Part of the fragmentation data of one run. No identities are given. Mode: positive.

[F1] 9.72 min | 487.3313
172.097	100
375.206	25
254.100	25
485.366	22
319.142	16
263.080	14
147.122	13
431.261	10
244.128	10
233.136	10
308.017	10
255.103	9
327.022	9
443.336	9
195.079	9
152.048	9
87.040	9
139.035	9
288.943	9
323.247	9
173.106	8
256.113	8

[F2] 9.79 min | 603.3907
101.072	100
603.398	9
98.072	7
166.097	7
100.052	6
99.053	5
146.094	5
114.094	5
186.109	5
379.286	4
133.084	4
102.858	4
231.191	4
319.220	4
444.312	4

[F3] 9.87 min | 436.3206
436.320	100
172.098	7
186.111	6
268.118	5
182.995	4
380.253	4
433.342	4
111.082	4
406.266	3
421.301	3
211.106	3
179.092	3
336.186	3
192.187	3
434.210	3
304.867	3
311.152	3
407.273	3
224.118	3
270.870	3
213.154	3
250.179	3

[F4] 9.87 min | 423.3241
423.325	100
172.098	34
254.098	27
87.044	19
194.079	11
337.184	10
421.350	9
189.159	8
321.152	7
421.271	7
255.101	7
80.009	7
149.026	6
157.091	6
324.277	6
228.076	6
365.193	6
266.165	6
186.115	6
209.170	6
258.981	6
323.240	6

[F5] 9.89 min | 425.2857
425.286	100
423.326	16
172.102	11
423.267	9
254.097	8
268.122	8
93.075	7
161.138	7
198.019	7
297.169	7
339.228	7
310.163	6
257.234	6
299.163	6
102.949	6
135.115	6
158.995	6
423.184	6
171.137	6
219.069	6
158.086	6
423.143	6

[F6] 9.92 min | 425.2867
425.286	100
172.093	11
168.169	6
170.999	6
158.086	5
176.143	5
201.126	5
254.104	5
166.125	5
230.111	5
406.184	5
222.989	5
240.155	5
165.161	5
179.060	5
173.137	5
184.126	5
226.225	5
125.080	4
209.132	4
211.147	4
266.178	4

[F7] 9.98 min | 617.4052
101.072	100
540.005	54
477.989	37
455.990	33
558.015	30
331.954	24
393.976	23
413.980	23
292.924	21
87.066	19
172.101	18
291.998	18
353.958	17
333.947	16
91.057	16
255.166	15
311.295	14
351.955	14
111.119	14
254.101	13
539.249	13
147.045	13

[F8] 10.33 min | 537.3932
537.397	100
175.018	27
535.328	17
176.020	13
493.373	12
381.152	11
124.119	10
481.354	10
106.994	9
189.031	9
111.115	9
196.171	9
331.112	9
353.152	9
212.136	9
255.105	9
193.024	8
172.072	8
450.397	8
141.122	8
154.938	8
291.965	7

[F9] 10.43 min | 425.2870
425.286	100
172.096	19
96.091	10
173.110	10
181.112	9
166.988	9
159.083	9
169.955	9
299.177	8
113.062	8
176.077	8
130.060	7
254.128	7
277.133	7
300.241	7
115.077	7
413.898	7
255.098	7
337.169	7
107.083	6
184.086	6
423.349	6

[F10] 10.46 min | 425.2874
425.286	100
254.099	9
121.104	9
341.249	9
172.098	8
306.178	7
119.083	7
423.346	7
203.181	7
341.128	7
311.197	6
335.165	6
343.195	6
196.110	6
173.132	6
197.150	6
238.212	6
315.212	6
323.143	6
262.130	6
228.139	6
255.099	6

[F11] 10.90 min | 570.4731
124.087	100
319.118	12
126.051	10
123.091	9
413.971	9
333.101	9
528.414	9
123.065	8
568.454	8
125.093	8
554.000	8
111.111	7
473.241	7
499.365	7
555.741	7
310.230	7
567.340	6
242.122	6
459.361	5

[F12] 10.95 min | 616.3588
219.175	100
259.171	57
351.123	20
220.179	19
493.186	17
614.369	15
188.084	12
352.123	12
569.286	11
335.096	11
408.778	10
149.099	10
173.101	10
260.171	9
161.060	9
231.113	8
535.204	8
614.856	8
203.111	8
334.114	8
247.076	8
307.133	8

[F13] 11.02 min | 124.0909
124.091	100
83.065	26
109.079	20
107.063	20
108.084	17
80.065	14
77.039	10
122.090	10
96.072	8
109.007	8
110.075	8
67.933	7
120.080	7
83.992	6
109.055	6
94.068	6
90.037	6
111.091	4

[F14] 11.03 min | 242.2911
142.163	100
242.291	55
186.227	45
100.116	27
128.148	20
184.213	18
143.167	17
161.083	11
187.234	9
130.164	9
90.981	5
240.128	5
91.057	5
143.121	5
146.986	5
159.075	5
191.141	5
145.076	5
144.167	4
147.097	4
182.097	4
232.130	4

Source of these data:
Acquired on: maXis
This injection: run type: blank; method: C18 reversed phase, positive mode, LC-MS/MS, maXis Impact
Study: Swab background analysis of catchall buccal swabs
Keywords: Swab background
Accession: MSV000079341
